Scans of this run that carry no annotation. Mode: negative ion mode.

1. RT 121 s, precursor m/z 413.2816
# m/z (Th)	rel. int.
111.067	31
147.043	31
174.054	16
278.286	16
335.291	16
335.312	47
353.044	31
353.063	31
375.028	100
379.288	16
379.307	31

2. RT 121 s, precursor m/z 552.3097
# m/z (Th)	rel. int.
165.057	50
174.051	50
192.049	100
283.249	50
287.136	50
327.238	50
375.039	50
509.075	50

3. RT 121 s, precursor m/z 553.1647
# m/z (Th)	rel. int.
114.036	33
165.050	33
169.098	33
174.053	33
192.049	33
287.127	67
287.143	67
327.210	33
375.015	100
437.244	33
553.167	33

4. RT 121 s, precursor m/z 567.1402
# m/z (Th)	rel. int.
61.988	50
179.030	50
201.019	100
250.055	50
287.129	50
328.233	50
355.075	100
553.227	50

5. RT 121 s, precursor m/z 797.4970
# m/z (Th)	rel. int.
253.215	20
255.227	20
281.231	20
282.238	20
661.545	20
715.524	20
726.435	20
726.518	40
726.549	100
726.572	40
727.530	20
743.206	20
744.532	40
745.518	60
745.556	60
745.583	20
747.545	20
747.571	40

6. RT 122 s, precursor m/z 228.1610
# m/z (Th)	rel. int.
59.010	33
61.991	67
69.011	67
79.952	33
96.963	67
146.015	33
148.024	100

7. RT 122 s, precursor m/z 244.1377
# m/z (Th)	rel. int.
41.999	50
59.014	100
75.013	50

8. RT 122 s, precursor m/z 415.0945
# m/z (Th)	rel. int.
59.008	5
61.985	5
74.006	93
171.059	10
192.048	100
193.037	5
193.058	5
197.153	5
337.290	10
351.054	5
381.266	5

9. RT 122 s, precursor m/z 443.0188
# m/z (Th)	rel. int.
59.012	21
74.007	21
192.046	31
316.057	10
327.128	10
337.283	10
351.262	21
375.023	21
397.026	100
398.015	10
399.289	10

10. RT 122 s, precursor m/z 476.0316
# m/z (Th)	rel. int.
61.984	20
74.007	20
119.944	40
119.971	20
171.053	20
192.048	100
250.004	20
283.263	80
289.094	20
375.017	40
375.044	20
390.993	20
397.012	40
397.032	40

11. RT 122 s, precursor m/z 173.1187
# m/z (Th)	rel. int.
61.993	17
79.960	100
108.022	35
136.941	52
143.061	17

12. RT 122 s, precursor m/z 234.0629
# m/z (Th)	rel. int.
234.158	100

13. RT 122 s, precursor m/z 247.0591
# m/z (Th)	rel. int.
72.988	33
96.960	33
101.038	33
103.050	33
147.048	100
165.053	67
234.158	33

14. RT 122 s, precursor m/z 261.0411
# m/z (Th)	rel. int.
59.016	67
106.042	100
135.040	33
147.038	33

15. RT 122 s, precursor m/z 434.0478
# m/z (Th)	rel. int.
61.992	100
74.004	33
157.075	33
192.037	33
192.050	100
307.273	33
374.990	33
375.042	67
376.027	33
377.039	67

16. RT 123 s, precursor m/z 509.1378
# m/z (Th)	rel. int.
61.987	20
114.034	20
149.062	20
169.101	40
192.054	20
250.048	20
253.222	20
255.099	20
255.225	20
281.047	20
281.252	100
287.138	80
302.037	20
349.318	20
353.042	20
355.069	20
365.111	20
375.009	20

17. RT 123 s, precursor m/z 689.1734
# m/z (Th)	rel. int.
78.961	28
169.098	14
192.054	83
227.201	14
253.211	28
253.222	70
254.216	28
281.243	14
287.134	28
287.146	28
289.099	42
294.230	14
486.860	14
509.287	14
514.096	14
548.102	14
548.122	56
689.167	100

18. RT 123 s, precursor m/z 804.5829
# m/z (Th)	rel. int.
192.041	11
253.213	11
255.232	11
256.234	6
267.229	11
268.236	6
269.245	6
281.240	6
281.254	6
289.101	11
689.152	11
689.562	11
730.534	87
730.565	100
731.549	11
731.583	17
744.570	17
804.591	17

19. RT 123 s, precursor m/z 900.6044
# m/z (Th)	rel. int.
59.012	11
115.046	22
141.021	71
168.062	22
169.048	11
281.236	11
714.456	11
716.520	11
730.534	100
744.535	11
744.558	11
744.585	22
745.551	11
764.516	11
804.575	34
804.595	22
805.496	22
900.601	22

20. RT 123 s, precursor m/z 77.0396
# m/z (Th)	rel. int.
59.969	100

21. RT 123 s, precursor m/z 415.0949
# m/z (Th)	rel. int.
59.014	5
74.006	54
111.055	3
117.032	3
121.029	3
158.054	3
171.057	8
192.048	100
193.053	5
238.250	3
250.244	3
255.101	3
289.094	3
307.271	5
335.299	5
337.290	5
339.268	8
351.275	5

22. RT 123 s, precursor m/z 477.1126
# m/z (Th)	rel. int.
74.006	24
121.026	5
149.062	5
169.094	5
171.055	10
192.050	100
193.045	5
255.106	10
277.015	10
284.260	5
287.138	10
289.104	15

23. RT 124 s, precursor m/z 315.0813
# m/z (Th)	rel. int.
59.016	100
74.024	100
89.030	50
115.040	50
121.026	100
121.035	50
147.046	50
150.022	50
165.051	50
193.025	50
223.028	50
225.199	50
237.190	50
237.199	50
255.232	100
269.194	50
271.042	50
271.058	100

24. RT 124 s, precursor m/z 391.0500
# m/z (Th)	rel. int.
42.000	2
59.009	2
61.987	6
74.006	40
117.041	2
121.026	2
146.969	2
159.104	2
165.040	2
171.059	10
192.048	100
193.049	4
216.077	6
250.019	4
255.225	4
271.081	8
289.097	4
290.065	4

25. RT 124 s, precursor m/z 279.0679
# m/z (Th)	rel. int.
59.019	100
61.985	100
121.021	100
209.018	100

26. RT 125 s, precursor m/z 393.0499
# m/z (Th)	rel. int.
59.014	26
61.988	13
74.011	95
96.958	13
135.027	13
171.049	13
192.046	100
194.042	13
194.050	13
255.227	13
349.313	13

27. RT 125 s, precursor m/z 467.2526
# m/z (Th)	rel. int.
61.986	25
135.027	25
146.964	25
169.094	25
192.045	50
288.144	25
351.267	100

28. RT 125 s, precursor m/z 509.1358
# m/z (Th)	rel. int.
61.986	33
114.040	67
115.039	33
146.961	33
149.052	33
157.074	33
158.024	33
169.089	67
192.043	67
250.057	67
255.117	67
281.243	100
287.139	100
288.144	33
307.268	33
311.085	33
351.272	33
355.051	33

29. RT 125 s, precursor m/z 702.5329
# m/z (Th)	rel. int.
114.033	20
176.999	20
192.037	20
206.080	20
241.211	20
253.215	60
267.227	20
281.250	100
287.143	40
460.266	20
509.274	20

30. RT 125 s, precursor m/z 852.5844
# m/z (Th)	rel. int.
59.010	10
92.931	21
119.946	10
121.029	84
227.188	10
253.211	31
253.226	21
281.236	10
303.218	10
448.299	10
702.529	65
702.555	31
716.516	100
716.557	21
717.509	21
778.555	42
802.580	21
852.576	94

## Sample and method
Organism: Homo sapiens
MS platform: ABI Sciex 6600 TripleTOF
Genotype: circLARP2 knockout
Strain: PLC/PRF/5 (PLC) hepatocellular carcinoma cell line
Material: Cultured cells
This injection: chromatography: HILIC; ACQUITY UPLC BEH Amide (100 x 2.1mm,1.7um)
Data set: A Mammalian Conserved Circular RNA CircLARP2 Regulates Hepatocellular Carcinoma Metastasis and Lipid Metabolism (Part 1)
